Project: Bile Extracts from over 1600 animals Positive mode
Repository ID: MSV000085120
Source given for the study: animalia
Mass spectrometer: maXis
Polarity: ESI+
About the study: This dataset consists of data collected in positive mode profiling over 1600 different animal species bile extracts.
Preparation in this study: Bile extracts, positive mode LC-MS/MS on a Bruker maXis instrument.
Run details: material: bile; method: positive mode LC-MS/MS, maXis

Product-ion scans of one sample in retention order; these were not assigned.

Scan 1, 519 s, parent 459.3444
| m/z | rel. int. |
|---|---|
| 195.006 | 3 |
| 203.090 | 3 |
| 204.102 | 4 |
| 232.142 | 3 |
| 426.375 | 2 |
| 427.363 | 2 |
| 430.306 | 2 |
| 456.337 | 2 |
| 457.337 | 3 |
| 459.341 | 100 |

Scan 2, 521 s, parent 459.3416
| m/z | rel. int. |
|---|---|
| 95.083 | 5 |
| 164.106 | 7 |
| 169.079 | 5 |
| 217.122 | 7 |
| 233.092 | 15 |
| 349.314 | 5 |
| 440.379 | 5 |
| 457.332 | 5 |
| 457.396 | 5 |
| 459.341 | 100 |

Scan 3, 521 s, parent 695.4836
| m/z | rel. int. |
|---|---|
| 184.071 | 77 |
| 185.076 | 16 |
| 186.077 | 8 |
| 383.218 | 10 |
| 413.228 | 13 |
| 414.232 | 7 |
| 692.482 | 13 |
| 692.525 | 15 |
| 693.483 | 28 |
| 695.482 | 100 |

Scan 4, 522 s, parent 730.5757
| m/z | rel. int. |
|---|---|
| 341.304 | 2 |
| 362.231 | 10 |
| 389.229 | 4 |
| 419.275 | 3 |
| 445.258 | 4 |
| 475.306 | 2 |
| 543.493 | 3 |
| 727.504 | 15 |
| 728.514 | 10 |
| 730.574 | 100 |

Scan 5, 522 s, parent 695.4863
| m/z | rel. int. |
|---|---|
| 184.072 | 65 |
| 185.076 | 14 |
| 325.211 | 7 |
| 383.225 | 10 |
| 413.227 | 20 |
| 415.237 | 8 |
| 691.484 | 9 |
| 692.478 | 28 |
| 693.481 | 40 |
| 695.489 | 100 |

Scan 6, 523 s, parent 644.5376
| m/z | rel. int. |
|---|---|
| 276.195 | 23 |
| 279.207 | 6 |
| 335.191 | 3 |
| 349.197 | 5 |
| 369.343 | 5 |
| 391.224 | 5 |
| 641.397 | 4 |
| 641.457 | 9 |
| 642.461 | 10 |
| 644.537 | 100 |

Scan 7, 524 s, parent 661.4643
| m/z | rel. int. |
|---|---|
| 313.272 | 3 |
| 349.195 | 28 |
| 350.198 | 4 |
| 405.222 | 8 |
| 406.226 | 2 |
| 658.476 | 3 |
| 658.545 | 4 |
| 659.465 | 7 |
| 659.560 | 2 |
| 661.465 | 100 |

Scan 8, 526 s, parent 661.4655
| m/z | rel. int. |
|---|---|
| 290.212 | 7 |
| 293.221 | 3 |
| 349.196 | 28 |
| 350.198 | 3 |
| 405.222 | 9 |
| 658.474 | 11 |
| 658.556 | 44 |
| 659.497 | 26 |
| 659.556 | 25 |
| 661.467 | 100 |

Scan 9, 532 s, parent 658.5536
| m/z | rel. int. |
|---|---|
| 290.207 | 14 |
| 291.201 | 2 |
| 317.176 | 3 |
| 321.165 | 2 |
| 351.253 | 2 |
| 655.395 | 2 |
| 655.490 | 10 |
| 656.355 | 2 |
| 656.483 | 11 |
| 658.553 | 100 |

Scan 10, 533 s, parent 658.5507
| m/z | rel. int. |
|---|---|
| 290.208 | 14 |
| 291.219 | 2 |
| 323.221 | 3 |
| 351.244 | 2 |
| 373.226 | 2 |
| 655.324 | 3 |
| 655.490 | 9 |
| 656.396 | 2 |
| 656.488 | 10 |
| 658.550 | 100 |

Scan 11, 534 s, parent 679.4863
| m/z | rel. int. |
|---|---|
| 184.073 | 15 |
| 309.250 | 9 |
| 367.219 | 16 |
| 397.233 | 19 |
| 675.484 | 6 |
| 676.510 | 31 |
| 677.366 | 6 |
| 677.492 | 33 |
| 677.589 | 6 |
| 679.490 | 100 |

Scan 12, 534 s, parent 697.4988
| m/z | rel. int. |
|---|---|
| 184.072 | 7 |
| 357.195 | 6 |
| 358.201 | 4 |
| 369.345 | 4 |
| 413.219 | 8 |
| 414.217 | 4 |
| 694.497 | 10 |
| 694.578 | 8 |
| 695.479 | 46 |
| 697.501 | 100 |

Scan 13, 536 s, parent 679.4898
| m/z | rel. int. |
|---|---|
| 184.075 | 18 |
| 313.280 | 6 |
| 367.226 | 10 |
| 373.236 | 8 |
| 397.229 | 22 |
| 423.243 | 10 |
| 675.501 | 7 |
| 676.515 | 30 |
| 677.495 | 77 |
| 679.490 | 100 |

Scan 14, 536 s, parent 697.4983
| m/z | rel. int. |
|---|---|
| 341.299 | 6 |
| 357.196 | 15 |
| 387.250 | 10 |
| 413.233 | 19 |
| 414.230 | 10 |
| 514.465 | 9 |
| 694.478 | 15 |
| 694.525 | 15 |
| 695.489 | 71 |
| 697.501 | 100 |

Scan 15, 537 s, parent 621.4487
| m/z | rel. int. |
|---|---|
| 176.081 | 10 |
| 255.097 | 3 |
| 468.355 | 23 |
| 469.359 | 11 |
| 477.991 | 5 |
| 540.006 | 10 |
| 558.020 | 3 |
| 619.438 | 4 |
| 619.483 | 6 |
| 621.448 | 100 |

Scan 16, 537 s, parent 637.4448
| m/z | rel. int. |
|---|---|
| 220.169 | 2 |
| 267.095 | 2 |
| 323.201 | 3 |
| 329.134 | 2 |
| 371.141 | 3 |
| 379.243 | 2 |
| 484.349 | 3 |
| 619.439 | 5 |
| 635.485 | 24 |
| 637.442 | 100 |

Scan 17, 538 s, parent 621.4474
| m/z | rel. int. |
|---|---|
| 176.079 | 17 |
| 455.985 | 3 |
| 468.354 | 33 |
| 469.358 | 11 |
| 475.990 | 4 |
| 477.986 | 7 |
| 540.004 | 13 |
| 558.004 | 5 |
| 619.489 | 9 |
| 621.447 | 100 |

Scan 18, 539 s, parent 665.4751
| m/z | rel. int. |
|---|---|
| 204.112 | 7 |
| 268.189 | 5 |
| 300.220 | 8 |
| 341.177 | 4 |
| 469.319 | 4 |
| 636.547 | 5 |
| 662.509 | 11 |
| 663.469 | 15 |
| 663.514 | 17 |
| 665.474 | 100 |

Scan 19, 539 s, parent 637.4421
| m/z | rel. int. |
|---|---|
| 220.170 | 9 |
| 267.073 | 12 |
| 283.242 | 6 |
| 323.214 | 7 |
| 379.236 | 10 |
| 484.350 | 10 |
| 634.497 | 6 |
| 635.371 | 10 |
| 635.480 | 49 |
| 637.443 | 100 |

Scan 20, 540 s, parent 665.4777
| m/z | rel. int. |
|---|---|
| 204.112 | 8 |
| 268.198 | 8 |
| 300.226 | 11 |
| 397.236 | 4 |
| 468.328 | 5 |
| 636.542 | 4 |
| 662.458 | 7 |
| 662.513 | 9 |
| 663.481 | 17 |
| 665.478 | 100 |

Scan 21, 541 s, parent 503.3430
| m/z | rel. int. |
|---|---|
| 100.936 | 4 |
| 122.977 | 7 |
| 264.261 | 10 |
| 437.334 | 9 |
| 485.269 | 5 |
| 485.334 | 15 |
| 486.350 | 6 |
| 501.328 | 6 |
| 501.404 | 5 |
| 503.346 | 100 |

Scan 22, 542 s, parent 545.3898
| m/z | rel. int. |
|---|---|
| 104.963 | 5 |
| 122.977 | 5 |
| 135.115 | 5 |
| 411.313 | 5 |
| 477.352 | 3 |
| 513.369 | 8 |
| 514.362 | 3 |
| 530.417 | 4 |
| 543.364 | 8 |
| 545.390 | 100 |

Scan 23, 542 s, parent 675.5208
| m/z | rel. int. |
|---|---|
| 184.071 | 39 |
| 397.224 | 9 |
| 609.459 | 8 |
| 655.487 | 6 |
| 672.477 | 11 |
| 672.568 | 26 |
| 673.389 | 6 |
| 673.500 | 100 |
| 673.580 | 14 |
| 675.513 | 94 |

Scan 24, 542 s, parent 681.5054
| m/z | rel. int. |
|---|---|
| 369.352 | 7 |
| 373.234 | 8 |
| 397.235 | 21 |
| 399.245 | 9 |
| 546.475 | 11 |
| 678.437 | 11 |
| 678.483 | 20 |
| 678.534 | 16 |
| 679.494 | 77 |
| 681.506 | 100 |

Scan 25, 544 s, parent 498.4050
| m/z | rel. int. |
|---|---|
| 188.115 | 3 |
| 190.096 | 5 |
| 191.104 | 25 |
| 192.109 | 9 |
| 204.112 | 4 |
| 220.111 | 4 |
| 470.345 | 5 |
| 470.413 | 21 |
| 471.409 | 10 |
| 498.405 | 100 |

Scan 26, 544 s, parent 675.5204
| m/z | rel. int. |
|---|---|
| 184.072 | 37 |
| 335.218 | 7 |
| 337.220 | 7 |
| 546.482 | 7 |
| 605.475 | 7 |
| 655.484 | 7 |
| 672.506 | 17 |
| 673.499 | 100 |
| 673.570 | 19 |
| 675.521 | 89 |

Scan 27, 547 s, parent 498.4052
| m/z | rel. int. |
|---|---|
| 176.076 | 2 |
| 188.114 | 3 |
| 190.099 | 9 |
| 191.104 | 26 |
| 192.110 | 6 |
| 204.114 | 4 |
| 220.106 | 7 |
| 470.401 | 27 |
| 471.412 | 12 |
| 498.405 | 100 |

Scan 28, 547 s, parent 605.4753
| m/z | rel. int. |
|---|---|
| 237.065 | 9 |
| 237.086 | 18 |
| 277.213 | 6 |
| 293.207 | 17 |
| 349.227 | 9 |
| 546.485 | 6 |
| 603.417 | 10 |
| 603.448 | 13 |
| 603.496 | 12 |
| 605.475 | 100 |

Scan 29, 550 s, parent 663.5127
| m/z | rel. int. |
|---|---|
| 313.273 | 3 |
| 351.244 | 17 |
| 352.251 | 4 |
| 407.278 | 6 |
| 408.283 | 3 |
| 660.492 | 4 |
| 660.536 | 3 |
| 661.396 | 2 |
| 661.496 | 12 |
| 663.515 | 100 |

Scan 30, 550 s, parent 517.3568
| m/z | rel. int. |
|---|---|
| 97.100 | 4 |
| 104.968 | 6 |
| 122.979 | 10 |
| 125.096 | 4 |
| 232.136 | 3 |
| 264.262 | 3 |
| 485.339 | 10 |
| 515.317 | 7 |
| 515.355 | 9 |
| 517.359 | 100 |

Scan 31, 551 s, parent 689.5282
| m/z | rel. int. |
|---|---|
| 135.002 | 6 |
| 184.073 | 100 |
| 333.246 | 6 |
| 351.253 | 10 |
| 387.253 | 7 |
| 686.492 | 24 |
| 686.591 | 12 |
| 687.495 | 35 |
| 687.576 | 11 |
| 689.528 | 84 |

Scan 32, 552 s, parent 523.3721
| m/z | rel. int. |
|---|---|
| 149.124 | 6 |
| 155.028 | 44 |
| 201.163 | 6 |
| 252.269 | 14 |
| 264.266 | 100 |
| 265.260 | 13 |
| 278.288 | 6 |
| 282.268 | 15 |
| 369.345 | 9 |
| 523.372 | 23 |

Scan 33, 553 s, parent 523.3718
| m/z | rel. int. |
|---|---|
| 105.070 | 6 |
| 154.047 | 6 |
| 155.028 | 20 |
| 242.248 | 7 |
| 252.263 | 17 |
| 264.264 | 100 |
| 265.266 | 24 |
| 278.283 | 20 |
| 282.277 | 26 |
| 284.291 | 8 |

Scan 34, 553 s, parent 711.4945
| m/z | rel. int. |
|---|---|
| 344.118 | 9 |
| 383.322 | 11 |
| 528.445 | 14 |
| 529.469 | 13 |
| 707.484 | 14 |
| 707.536 | 19 |
| 708.525 | 40 |
| 709.444 | 34 |
| 709.532 | 90 |
| 711.489 | 100 |

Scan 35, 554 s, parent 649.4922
| m/z | rel. int. |
|---|---|
| 164.911 | 6 |
| 204.109 | 8 |
| 283.112 | 6 |
| 305.206 | 7 |
| 468.351 | 11 |
| 617.462 | 23 |
| 618.475 | 12 |
| 634.517 | 7 |
| 647.507 | 12 |
| 649.488 | 100 |

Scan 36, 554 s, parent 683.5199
| m/z | rel. int. |
|---|---|
| 95.082 | 6 |
| 177.013 | 12 |
| 313.101 | 6 |
| 371.251 | 12 |
| 372.249 | 6 |
| 397.224 | 12 |
| 545.342 | 10 |
| 680.487 | 16 |
| 681.501 | 67 |
| 683.512 | 100 |

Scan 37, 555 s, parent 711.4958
| m/z | rel. int. |
|---|---|
| 165.092 | 3 |
| 339.296 | 3 |
| 371.253 | 5 |
| 381.231 | 4 |
| 645.499 | 3 |
| 707.512 | 9 |
| 708.524 | 36 |
| 709.373 | 4 |
| 709.523 | 53 |
| 711.498 | 100 |

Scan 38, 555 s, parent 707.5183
| m/z | rel. int. |
|---|---|
| 184.070 | 36 |
| 185.077 | 4 |
| 341.299 | 5 |
| 367.221 | 10 |
| 368.228 | 5 |
| 423.251 | 6 |
| 703.509 | 4 |
| 704.523 | 12 |
| 705.511 | 35 |
| 707.521 | 100 |

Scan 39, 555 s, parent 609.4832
| m/z | rel. int. |
|---|---|
| 111.043 | 9 |
| 165.090 | 100 |
| 166.087 | 6 |
| 181.118 | 34 |
| 203.106 | 10 |
| 217.122 | 12 |
| 240.085 | 5 |
| 241.062 | 6 |
| 606.489 | 6 |
| 607.479 | 7 |

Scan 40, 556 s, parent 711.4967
| m/z | rel. int. |
|---|---|
| 361.267 | 5 |
| 369.203 | 5 |
| 371.220 | 5 |
| 381.240 | 8 |
| 401.266 | 9 |
| 631.501 | 9 |
| 707.520 | 19 |
| 708.531 | 60 |
| 709.532 | 78 |
| 711.502 | 100 |

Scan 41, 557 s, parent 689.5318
| m/z | rel. int. |
|---|---|
| 184.072 | 38 |
| 331.259 | 9 |
| 351.247 | 12 |
| 403.251 | 6 |
| 407.283 | 6 |
| 623.450 | 7 |
| 685.531 | 6 |
| 686.538 | 25 |
| 687.509 | 54 |
| 689.530 | 100 |

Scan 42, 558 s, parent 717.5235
| m/z | rel. int. |
|---|---|
| 333.239 | 6 |
| 387.247 | 11 |
| 405.260 | 5 |
| 461.280 | 4 |
| 685.496 | 10 |
| 686.509 | 4 |
| 687.498 | 4 |
| 714.522 | 6 |
| 715.545 | 24 |
| 717.525 | 100 |

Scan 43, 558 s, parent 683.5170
| m/z | rel. int. |
|---|---|
| 343.221 | 9 |
| 369.233 | 7 |
| 371.212 | 6 |
| 397.232 | 6 |
| 399.246 | 8 |
| 401.265 | 6 |
| 680.491 | 6 |
| 680.539 | 7 |
| 681.498 | 85 |
| 683.515 | 100 |

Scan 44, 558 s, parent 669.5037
| m/z | rel. int. |
|---|---|
| 305.243 | 11 |
| 387.244 | 6 |
| 411.253 | 8 |
| 447.301 | 14 |
| 637.484 | 7 |
| 639.480 | 8 |
| 666.473 | 34 |
| 667.391 | 12 |
| 667.489 | 45 |
| 669.503 | 100 |

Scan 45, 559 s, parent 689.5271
| m/z | rel. int. |
|---|---|
| 184.070 | 37 |
| 331.260 | 11 |
| 351.248 | 14 |
| 363.219 | 9 |
| 623.457 | 9 |
| 686.417 | 8 |
| 686.528 | 29 |
| 686.582 | 14 |
| 687.510 | 63 |
| 689.526 | 100 |

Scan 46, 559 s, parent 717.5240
| m/z | rel. int. |
|---|---|
| 335.177 | 6 |
| 341.207 | 12 |
| 373.229 | 7 |
| 387.247 | 16 |
| 405.254 | 12 |
| 461.286 | 8 |
| 685.499 | 7 |
| 714.530 | 10 |
| 715.547 | 31 |
| 717.526 | 100 |

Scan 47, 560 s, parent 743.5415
| m/z | rel. int. |
|---|---|
| 341.210 | 3 |
| 415.278 | 4 |
| 461.284 | 4 |
| 711.510 | 9 |
| 712.521 | 3 |
| 739.540 | 4 |
| 740.524 | 4 |
| 740.566 | 4 |
| 741.554 | 21 |
| 743.542 | 100 |

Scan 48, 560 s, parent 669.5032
| m/z | rel. int. |
|---|---|
| 305.242 | 7 |
| 387.249 | 5 |
| 411.242 | 6 |
| 447.310 | 6 |
| 637.474 | 13 |
| 666.431 | 9 |
| 666.477 | 17 |
| 666.506 | 15 |
| 667.481 | 21 |
| 669.506 | 100 |

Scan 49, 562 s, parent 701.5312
| m/z | rel. int. |
|---|---|
| 184.071 | 100 |
| 332.255 | 14 |
| 341.213 | 7 |
| 353.265 | 10 |
| 363.251 | 7 |
| 371.254 | 15 |
| 417.248 | 7 |
| 698.511 | 14 |
| 699.515 | 30 |
| 701.530 | 63 |

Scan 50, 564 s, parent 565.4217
| m/z | rel. int. |
|---|---|
| 198.071 | 3 |
| 199.057 | 8 |
| 264.261 | 5 |
| 265.263 | 3 |
| 299.124 | 4 |
| 562.497 | 3 |
| 563.402 | 2 |
| 563.450 | 5 |
| 563.484 | 3 |
| 565.420 | 100 |

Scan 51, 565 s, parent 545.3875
| m/z | rel. int. |
|---|---|
| 100.934 | 5 |
| 104.967 | 8 |
| 122.977 | 4 |
| 264.263 | 5 |
| 513.357 | 10 |
| 514.371 | 4 |
| 525.354 | 4 |
| 543.358 | 7 |
| 543.407 | 5 |
| 545.389 | 100 |

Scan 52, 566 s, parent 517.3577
| m/z | rel. int. |
|---|---|
| 97.099 | 6 |
| 104.967 | 5 |
| 109.097 | 6 |
| 122.976 | 12 |
| 176.117 | 3 |
| 385.260 | 3 |
| 485.334 | 5 |
| 486.340 | 7 |
| 515.401 | 5 |
| 517.362 | 100 |

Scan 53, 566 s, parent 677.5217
| m/z | rel. int. |
|---|---|
| 184.075 | 10 |
| 309.116 | 7 |
| 337.225 | 6 |
| 351.231 | 5 |
| 397.244 | 6 |
| 611.422 | 9 |
| 611.463 | 10 |
| 674.481 | 13 |
| 675.516 | 86 |
| 677.520 | 100 |

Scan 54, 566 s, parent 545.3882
| m/z | rel. int. |
|---|---|
| 95.078 | 4 |
| 114.061 | 3 |
| 122.976 | 11 |
| 123.115 | 4 |
| 428.347 | 3 |
| 513.368 | 9 |
| 514.364 | 3 |
| 542.341 | 3 |
| 543.363 | 8 |
| 545.385 | 100 |

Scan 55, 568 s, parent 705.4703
| m/z | rel. int. |
|---|---|
| 184.072 | 75 |
| 321.151 | 4 |
| 637.312 | 4 |
| 637.481 | 100 |
| 638.482 | 37 |
| 639.479 | 7 |
| 701.548 | 5 |
| 702.544 | 11 |
| 702.608 | 6 |
| 703.546 | 22 |

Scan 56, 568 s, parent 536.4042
| m/z | rel. int. |
|---|---|
| 122.981 | 4 |
| 123.006 | 13 |
| 168.061 | 100 |
| 193.153 | 3 |
| 215.170 | 4 |
| 264.265 | 13 |
| 292.291 | 5 |
| 303.837 | 3 |
| 370.353 | 3 |
| 533.379 | 3 |

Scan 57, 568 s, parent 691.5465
| m/z | rel. int. |
|---|---|
| 184.070 | 49 |
| 321.135 | 8 |
| 325.128 | 8 |
| 369.348 | 10 |
| 383.329 | 19 |
| 387.257 | 11 |
| 688.517 | 15 |
| 689.536 | 45 |
| 689.595 | 22 |
| 691.547 | 100 |

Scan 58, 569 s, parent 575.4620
| m/z | rel. int. |
|---|---|
| 168.060 | 17 |
| 203.004 | 7 |
| 209.080 | 8 |
| 210.067 | 12 |
| 211.058 | 100 |
| 319.218 | 43 |
| 320.233 | 18 |
| 369.358 | 7 |
| 573.482 | 12 |
| 575.456 | 21 |

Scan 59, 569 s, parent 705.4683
| m/z | rel. int. |
|---|---|
| 184.071 | 100 |
| 185.076 | 5 |
| 321.171 | 9 |
| 637.477 | 83 |
| 638.480 | 42 |
| 639.466 | 10 |
| 701.537 | 5 |
| 702.548 | 12 |
| 702.608 | 6 |
| 703.523 | 22 |

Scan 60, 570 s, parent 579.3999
| m/z | rel. int. |
|---|---|
| 161.131 | 4 |
| 210.071 | 5 |
| 211.056 | 100 |
| 211.086 | 18 |
| 212.064 | 8 |
| 212.091 | 7 |
| 213.072 | 6 |
| 503.344 | 5 |
| 576.465 | 5 |
| 577.375 | 6 |

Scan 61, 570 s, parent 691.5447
| m/z | rel. int. |
|---|---|
| 184.073 | 28 |
| 321.257 | 7 |
| 324.134 | 5 |
| 370.359 | 4 |
| 379.241 | 6 |
| 379.279 | 10 |
| 435.309 | 5 |
| 688.529 | 11 |
| 689.512 | 30 |
| 691.543 | 100 |

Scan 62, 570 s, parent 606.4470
| m/z | rel. int. |
|---|---|
| 223.120 | 4 |
| 236.090 | 3 |
| 238.102 | 100 |
| 239.050 | 4 |
| 239.100 | 18 |
| 241.068 | 20 |
| 603.480 | 8 |
| 604.407 | 3 |
| 604.510 | 3 |
| 606.446 | 29 |

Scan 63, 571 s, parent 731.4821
| m/z | rel. int. |
|---|---|
| 349.199 | 14 |
| 447.272 | 8 |
| 661.518 | 12 |
| 663.388 | 16 |
| 663.495 | 100 |
| 664.499 | 34 |
| 665.496 | 15 |
| 728.551 | 14 |
| 729.510 | 24 |
| 729.568 | 33 |

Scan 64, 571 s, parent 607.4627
| m/z | rel. int. |
|---|---|
| 223.124 | 7 |
| 224.092 | 5 |
| 238.103 | 100 |
| 239.096 | 25 |
| 241.064 | 21 |
| 405.307 | 9 |
| 605.392 | 8 |
| 605.451 | 11 |
| 605.483 | 13 |
| 607.464 | 41 |

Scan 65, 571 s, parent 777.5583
| m/z | rel. int. |
|---|---|
| 147.034 | 6 |
| 184.068 | 10 |
| 332.191 | 31 |
| 411.216 | 7 |
| 637.458 | 7 |
| 638.479 | 21 |
| 773.595 | 6 |
| 774.555 | 8 |
| 775.545 | 26 |
| 777.556 | 100 |

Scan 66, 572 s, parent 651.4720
| m/z | rel. int. |
|---|---|
| 266.175 | 21 |
| 283.119 | 27 |
| 319.221 | 47 |
| 385.158 | 17 |
| 587.457 | 35 |
| 619.433 | 24 |
| 648.503 | 51 |
| 648.542 | 31 |
| 649.411 | 18 |
| 649.532 | 100 |

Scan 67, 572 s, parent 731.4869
| m/z | rel. int. |
|---|---|
| 339.290 | 8 |
| 349.197 | 21 |
| 369.343 | 7 |
| 391.236 | 8 |
| 661.536 | 14 |
| 663.496 | 100 |
| 664.490 | 53 |
| 665.510 | 25 |
| 728.539 | 10 |
| 729.517 | 33 |

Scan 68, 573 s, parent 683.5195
| m/z | rel. int. |
|---|---|
| 357.234 | 50 |
| 358.242 | 13 |
| 399.252 | 14 |
| 401.263 | 26 |
| 549.446 | 22 |
| 613.473 | 25 |
| 614.475 | 19 |
| 681.442 | 22 |
| 681.498 | 53 |
| 683.514 | 100 |

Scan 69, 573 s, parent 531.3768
| m/z | rel. int. |
|---|---|
| 95.083 | 7 |
| 97.098 | 5 |
| 122.983 | 7 |
| 272.127 | 4 |
| 499.347 | 11 |
| 500.369 | 6 |
| 513.356 | 9 |
| 514.369 | 5 |
| 529.362 | 9 |
| 531.372 | 100 |

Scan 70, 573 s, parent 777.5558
| m/z | rel. int. |
|---|---|
| 184.071 | 18 |
| 332.194 | 23 |
| 637.451 | 16 |
| 638.477 | 32 |
| 711.546 | 23 |
| 773.585 | 20 |
| 774.521 | 24 |
| 774.583 | 32 |
| 775.544 | 69 |
| 777.559 | 100 |

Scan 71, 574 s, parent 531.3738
| m/z | rel. int. |
|---|---|
| 104.968 | 8 |
| 105.069 | 7 |
| 122.979 | 15 |
| 369.359 | 7 |
| 499.309 | 5 |
| 513.373 | 14 |
| 514.359 | 5 |
| 529.302 | 6 |
| 529.365 | 16 |
| 531.375 | 100 |

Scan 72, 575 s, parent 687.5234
| m/z | rel. int. |
|---|---|
| 184.072 | 57 |
| 321.128 | 16 |
| 321.249 | 16 |
| 351.252 | 15 |
| 353.267 | 37 |
| 357.238 | 31 |
| 684.512 | 17 |
| 685.426 | 25 |
| 685.526 | 77 |
| 687.527 | 100 |

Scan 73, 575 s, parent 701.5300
| m/z | rel. int. |
|---|---|
| 184.071 | 100 |
| 321.165 | 14 |
| 335.148 | 7 |
| 369.349 | 6 |
| 383.321 | 5 |
| 633.492 | 7 |
| 637.481 | 12 |
| 698.538 | 6 |
| 699.513 | 16 |
| 701.533 | 40 |

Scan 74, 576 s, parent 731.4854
| m/z | rel. int. |
|---|---|
| 349.176 | 3 |
| 349.201 | 4 |
| 364.280 | 3 |
| 661.530 | 3 |
| 663.303 | 6 |
| 663.494 | 100 |
| 664.500 | 51 |
| 665.501 | 15 |
| 728.562 | 6 |
| 729.549 | 8 |

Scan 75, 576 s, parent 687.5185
| m/z | rel. int. |
|---|---|
| 184.067 | 55 |
| 351.245 | 31 |
| 353.262 | 76 |
| 354.278 | 24 |
| 357.236 | 100 |
| 358.243 | 25 |
| 369.347 | 24 |
| 684.500 | 37 |
| 685.438 | 38 |
| 685.537 | 83 |

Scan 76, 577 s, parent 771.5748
| m/z | rel. int. |
|---|---|
| 391.251 | 5 |
| 405.194 | 6 |
| 433.297 | 7 |
| 637.486 | 12 |
| 639.500 | 6 |
| 659.506 | 9 |
| 660.496 | 7 |
| 769.546 | 12 |
| 769.600 | 8 |
| 771.576 | 100 |

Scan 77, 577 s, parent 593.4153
| m/z | rel. int. |
|---|---|
| 135.113 | 3 |
| 223.053 | 4 |
| 223.090 | 17 |
| 225.072 | 100 |
| 226.075 | 10 |
| 227.084 | 3 |
| 591.404 | 4 |
| 591.460 | 4 |
| 591.494 | 4 |
| 593.412 | 19 |

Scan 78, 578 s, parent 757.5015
| m/z | rel. int. |
|---|---|
| 184.069 | 4 |
| 391.208 | 9 |
| 392.217 | 4 |
| 687.529 | 7 |
| 689.315 | 5 |
| 689.410 | 14 |
| 689.509 | 100 |
| 690.514 | 53 |
| 691.510 | 14 |
| 755.576 | 11 |

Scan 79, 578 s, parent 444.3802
| m/z | rel. int. |
|---|---|
| 157.992 | 2 |
| 166.055 | 1 |
| 178.084 | 42 |
| 179.038 | 1 |
| 179.091 | 13 |
| 180.092 | 2 |
| 216.106 | 1 |
| 426.365 | 2 |
| 442.411 | 1 |
| 444.381 | 100 |

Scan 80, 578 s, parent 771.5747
| m/z | rel. int. |
|---|---|
| 329.254 | 6 |
| 369.234 | 10 |
| 433.290 | 8 |
| 489.318 | 7 |
| 637.479 | 5 |
| 659.504 | 5 |
| 739.531 | 9 |
| 769.548 | 5 |
| 769.587 | 7 |
| 771.573 | 100 |

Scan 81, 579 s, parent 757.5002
| m/z | rel. int. |
|---|---|
| 351.219 | 7 |
| 391.211 | 12 |
| 686.542 | 6 |
| 687.533 | 9 |
| 687.567 | 9 |
| 689.512 | 100 |
| 690.407 | 8 |
| 690.516 | 48 |
| 691.503 | 13 |
| 755.549 | 18 |

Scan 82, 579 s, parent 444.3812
| m/z | rel. int. |
|---|---|
| 150.099 | 3 |
| 160.076 | 5 |
| 178.089 | 37 |
| 179.093 | 4 |
| 180.091 | 3 |
| 199.075 | 4 |
| 220.113 | 3 |
| 444.382 | 100 |

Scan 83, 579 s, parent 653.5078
| m/z | rel. int. |
|---|---|
| 282.134 | 14 |
| 283.125 | 15 |
| 284.113 | 13 |
| 285.132 | 21 |
| 369.354 | 12 |
| 650.504 | 14 |
| 650.545 | 15 |
| 651.466 | 31 |
| 651.501 | 35 |
| 653.507 | 100 |

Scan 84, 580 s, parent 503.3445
| m/z | rel. int. |
|---|---|
| 104.967 | 7 |
| 121.103 | 7 |
| 122.978 | 14 |
| 162.096 | 8 |
| 353.321 | 11 |
| 365.318 | 10 |
| 397.307 | 8 |
| 485.324 | 14 |
| 501.380 | 10 |
| 503.345 | 100 |

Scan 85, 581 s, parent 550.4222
| m/z | rel. int. |
|---|---|
| 137.020 | 5 |
| 138.025 | 1 |
| 161.123 | 1 |
| 161.136 | 1 |
| 182.077 | 100 |
| 183.078 | 7 |
| 550.419 | 19 |

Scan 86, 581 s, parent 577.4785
| m/z | rel. int. |
|---|---|
| 206.117 | 5 |
| 207.061 | 19 |
| 211.060 | 6 |
| 319.179 | 7 |
| 319.221 | 24 |
| 320.218 | 6 |
| 575.401 | 5 |
| 575.471 | 7 |
| 575.511 | 4 |
| 577.478 | 100 |

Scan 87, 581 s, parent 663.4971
| m/z | rel. int. |
|---|---|
| 278.189 | 21 |
| 293.099 | 14 |
| 295.112 | 21 |
| 297.137 | 17 |
| 357.238 | 20 |
| 660.542 | 40 |
| 661.430 | 14 |
| 661.515 | 49 |
| 661.538 | 52 |
| 663.498 | 100 |

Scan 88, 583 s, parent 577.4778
| m/z | rel. int. |
|---|---|
| 142.090 | 8 |
| 148.121 | 4 |
| 207.059 | 15 |
| 209.072 | 6 |
| 211.053 | 7 |
| 319.221 | 43 |
| 320.225 | 10 |
| 575.369 | 5 |
| 575.412 | 8 |
| 577.480 | 100 |

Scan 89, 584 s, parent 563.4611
| m/z | rel. int. |
|---|---|
| 135.118 | 4 |
| 153.047 | 4 |
| 165.051 | 4 |
| 175.148 | 4 |
| 194.075 | 7 |
| 197.077 | 100 |
| 198.080 | 4 |
| 199.053 | 8 |
| 369.351 | 5 |
| 563.463 | 49 |

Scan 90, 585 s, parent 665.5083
| m/z | rel. int. |
|---|---|
| 147.118 | 11 |
| 293.224 | 7 |
| 295.109 | 15 |
| 296.191 | 8 |
| 297.151 | 7 |
| 299.107 | 10 |
| 601.472 | 10 |
| 662.513 | 17 |
| 663.494 | 36 |
| 665.508 | 100 |

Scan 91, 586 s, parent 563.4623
| m/z | rel. int. |
|---|---|
| 95.081 | 3 |
| 107.084 | 5 |
| 165.046 | 5 |
| 194.082 | 5 |
| 196.095 | 3 |
| 197.077 | 100 |
| 198.079 | 7 |
| 199.056 | 8 |
| 561.442 | 3 |
| 563.466 | 28 |

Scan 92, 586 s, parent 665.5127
| m/z | rel. int. |
|---|---|
| 278.179 | 13 |
| 294.127 | 8 |
| 295.117 | 7 |
| 296.196 | 13 |
| 297.136 | 18 |
| 381.241 | 10 |
| 662.536 | 11 |
| 663.468 | 20 |
| 663.546 | 19 |
| 665.511 | 100 |

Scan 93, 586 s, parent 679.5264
| m/z | rel. int. |
|---|---|
| 109.093 | 3 |
| 235.122 | 2 |
| 261.108 | 3 |
| 309.126 | 7 |
| 310.180 | 2 |
| 311.117 | 3 |
| 311.140 | 2 |
| 676.551 | 4 |
| 677.501 | 20 |
| 679.525 | 100 |

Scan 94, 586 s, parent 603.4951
| m/z | rel. int. |
|---|---|
| 232.061 | 15 |
| 233.063 | 10 |
| 237.069 | 14 |
| 239.087 | 28 |
| 319.223 | 35 |
| 320.218 | 8 |
| 347.254 | 7 |
| 531.385 | 7 |
| 601.472 | 13 |
| 603.496 | 100 |

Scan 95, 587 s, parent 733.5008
| m/z | rel. int. |
|---|---|
| 349.198 | 100 |
| 350.202 | 13 |
| 665.373 | 14 |
| 665.517 | 99 |
| 666.515 | 53 |
| 667.520 | 21 |
| 730.527 | 18 |
| 730.580 | 30 |
| 731.513 | 52 |
| 731.563 | 55 |

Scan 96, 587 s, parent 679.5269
| m/z | rel. int. |
|---|---|
| 309.125 | 15 |
| 310.146 | 5 |
| 311.139 | 6 |
| 495.264 | 8 |
| 551.291 | 8 |
| 552.333 | 7 |
| 676.426 | 6 |
| 676.565 | 10 |
| 677.488 | 30 |
| 679.528 | 100 |

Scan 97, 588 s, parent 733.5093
| m/z | rel. int. |
|---|---|
| 349.195 | 67 |
| 350.191 | 12 |
| 369.355 | 8 |
| 663.493 | 9 |
| 665.514 | 100 |
| 666.513 | 33 |
| 729.559 | 10 |
| 730.583 | 21 |
| 731.435 | 8 |
| 731.563 | 27 |

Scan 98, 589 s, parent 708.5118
| m/z | rel. int. |
|---|---|
| 495.263 | 86 |
| 496.268 | 31 |
| 551.327 | 100 |
| 552.327 | 33 |
| 607.388 | 79 |
| 608.391 | 30 |
| 639.495 | 33 |
| 663.453 | 51 |
| 664.458 | 23 |
| 705.538 | 20 |

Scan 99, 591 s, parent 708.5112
| m/z | rel. int. |
|---|---|
| 439.203 | 21 |
| 495.264 | 98 |
| 496.273 | 39 |
| 551.324 | 100 |
| 552.329 | 49 |
| 607.391 | 88 |
| 608.389 | 32 |
| 663.452 | 54 |
| 664.461 | 27 |
| 705.533 | 30 |

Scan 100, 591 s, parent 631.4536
| m/z | rel. int. |
|---|---|
| 109.105 | 8 |
| 265.104 | 72 |
| 266.105 | 23 |
| 266.138 | 41 |
| 267.119 | 12 |
| 285.240 | 9 |
| 319.223 | 9 |
| 563.463 | 100 |
| 564.462 | 26 |
| 629.513 | 39 |

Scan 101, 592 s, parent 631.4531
| m/z | rel. int. |
|---|---|
| 264.121 | 13 |
| 265.102 | 85 |
| 266.131 | 40 |
| 313.270 | 9 |
| 319.217 | 27 |
| 563.458 | 100 |
| 564.467 | 36 |
| 565.467 | 12 |
| 629.416 | 10 |
| 629.509 | 43 |

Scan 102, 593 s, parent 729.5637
| m/z | rel. int. |
|---|---|
| 349.197 | 13 |
| 590.490 | 2 |
| 665.509 | 16 |
| 685.435 | 100 |
| 686.439 | 71 |
| 687.443 | 19 |
| 688.449 | 3 |
| 697.533 | 3 |
| 727.496 | 4 |
| 729.562 | 22 |

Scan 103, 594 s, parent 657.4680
| m/z | rel. int. |
|---|---|
| 290.212 | 8 |
| 419.309 | 20 |
| 420.328 | 5 |
| 589.478 | 100 |
| 590.480 | 34 |
| 591.454 | 8 |
| 591.486 | 8 |
| 641.501 | 4 |
| 654.516 | 7 |
| 655.510 | 14 |

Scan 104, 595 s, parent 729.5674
| m/z | rel. int. |
|---|---|
| 349.195 | 20 |
| 590.491 | 5 |
| 665.509 | 16 |
| 685.432 | 100 |
| 686.438 | 73 |
| 687.439 | 23 |
| 727.473 | 3 |
| 727.506 | 5 |
| 727.572 | 9 |
| 729.561 | 26 |

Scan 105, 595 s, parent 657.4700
| m/z | rel. int. |
|---|---|
| 290.203 | 11 |
| 419.315 | 20 |
| 589.362 | 8 |
| 589.481 | 100 |
| 590.487 | 42 |
| 591.496 | 11 |
| 654.459 | 8 |
| 654.542 | 6 |
| 655.436 | 11 |
| 655.521 | 57 |

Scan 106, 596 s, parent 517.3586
| m/z | rel. int. |
|---|---|
| 102.953 | 4 |
| 104.963 | 5 |
| 122.972 | 7 |
| 485.334 | 13 |
| 515.347 | 18 |
| 517.359 | 100 |

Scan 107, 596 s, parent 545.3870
| m/z | rel. int. |
|---|---|
| 97.085 | 5 |
| 104.966 | 7 |
| 122.979 | 6 |
| 513.310 | 7 |
| 513.333 | 9 |
| 513.373 | 7 |
| 514.378 | 11 |
| 542.335 | 5 |
| 543.355 | 7 |
| 545.389 | 100 |

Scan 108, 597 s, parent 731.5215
| m/z | rel. int. |
|---|---|
| 349.197 | 59 |
| 350.201 | 11 |
| 351.205 | 2 |
| 363.184 | 2 |
| 365.187 | 2 |
| 665.510 | 12 |
| 666.512 | 5 |
| 687.447 | 3 |
| 729.572 | 5 |
| 731.522 | 100 |

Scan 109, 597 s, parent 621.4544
| m/z | rel. int. |
|---|---|
| 251.091 | 8 |
| 253.104 | 100 |
| 254.107 | 9 |
| 255.122 | 13 |
| 477.991 | 10 |
| 540.003 | 18 |
| 618.501 | 8 |
| 619.464 | 9 |
| 619.528 | 24 |
| 621.446 | 34 |

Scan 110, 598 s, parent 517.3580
| m/z | rel. int. |
|---|---|
| 104.965 | 8 |
| 122.978 | 12 |
| 137.082 | 4 |
| 152.067 | 4 |
| 157.103 | 4 |
| 191.105 | 4 |
| 485.334 | 7 |
| 514.424 | 4 |
| 515.335 | 5 |
| 517.352 | 100 |

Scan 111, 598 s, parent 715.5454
| m/z | rel. int. |
|---|---|
| 347.143 | 20 |
| 349.156 | 18 |
| 353.263 | 60 |
| 385.265 | 58 |
| 386.268 | 18 |
| 577.483 | 58 |
| 578.476 | 24 |
| 607.455 | 18 |
| 713.568 | 28 |
| 715.553 | 100 |

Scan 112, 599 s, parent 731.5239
| m/z | rel. int. |
|---|---|
| 349.198 | 62 |
| 350.204 | 10 |
| 351.207 | 3 |
| 363.176 | 3 |
| 665.516 | 9 |
| 666.514 | 2 |
| 687.435 | 3 |
| 728.578 | 2 |
| 729.560 | 6 |
| 731.521 | 100 |

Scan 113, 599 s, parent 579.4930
| m/z | rel. int. |
|---|---|
| 147.118 | 2 |
| 208.093 | 4 |
| 209.081 | 5 |
| 210.084 | 2 |
| 211.096 | 14 |
| 297.152 | 2 |
| 550.393 | 2 |
| 577.382 | 4 |
| 577.482 | 12 |
| 579.492 | 100 |

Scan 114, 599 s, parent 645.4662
| m/z | rel. int. |
|---|---|
| 277.106 | 12 |
| 279.114 | 38 |
| 387.238 | 15 |
| 577.473 | 100 |
| 578.451 | 31 |
| 578.488 | 51 |
| 579.483 | 14 |
| 642.540 | 18 |
| 643.508 | 20 |
| 643.539 | 24 |

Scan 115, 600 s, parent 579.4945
| m/z | rel. int. |
|---|---|
| 149.117 | 3 |
| 169.045 | 5 |
| 175.144 | 6 |
| 209.064 | 5 |
| 210.105 | 4 |
| 211.092 | 30 |
| 213.072 | 5 |
| 503.349 | 4 |
| 577.481 | 13 |
| 579.492 | 100 |

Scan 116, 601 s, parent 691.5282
| m/z | rel. int. |
|---|---|
| 184.070 | 17 |
| 321.249 | 12 |
| 323.150 | 14 |
| 325.187 | 8 |
| 688.471 | 7 |
| 688.553 | 16 |
| 689.421 | 8 |
| 689.531 | 25 |
| 689.590 | 22 |
| 691.523 | 100 |

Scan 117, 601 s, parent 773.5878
| m/z | rel. int. |
|---|---|
| 184.072 | 5 |
| 391.246 | 13 |
| 405.200 | 4 |
| 641.501 | 4 |
| 705.534 | 6 |
| 741.556 | 5 |
| 742.560 | 4 |
| 771.517 | 5 |
| 771.597 | 14 |
| 773.591 | 100 |

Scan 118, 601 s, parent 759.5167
| m/z | rel. int. |
|---|---|
| 389.189 | 10 |
| 391.201 | 15 |
| 393.208 | 8 |
| 691.523 | 100 |
| 692.448 | 11 |
| 692.530 | 45 |
| 693.526 | 17 |
| 756.560 | 8 |
| 756.604 | 7 |
| 757.552 | 15 |
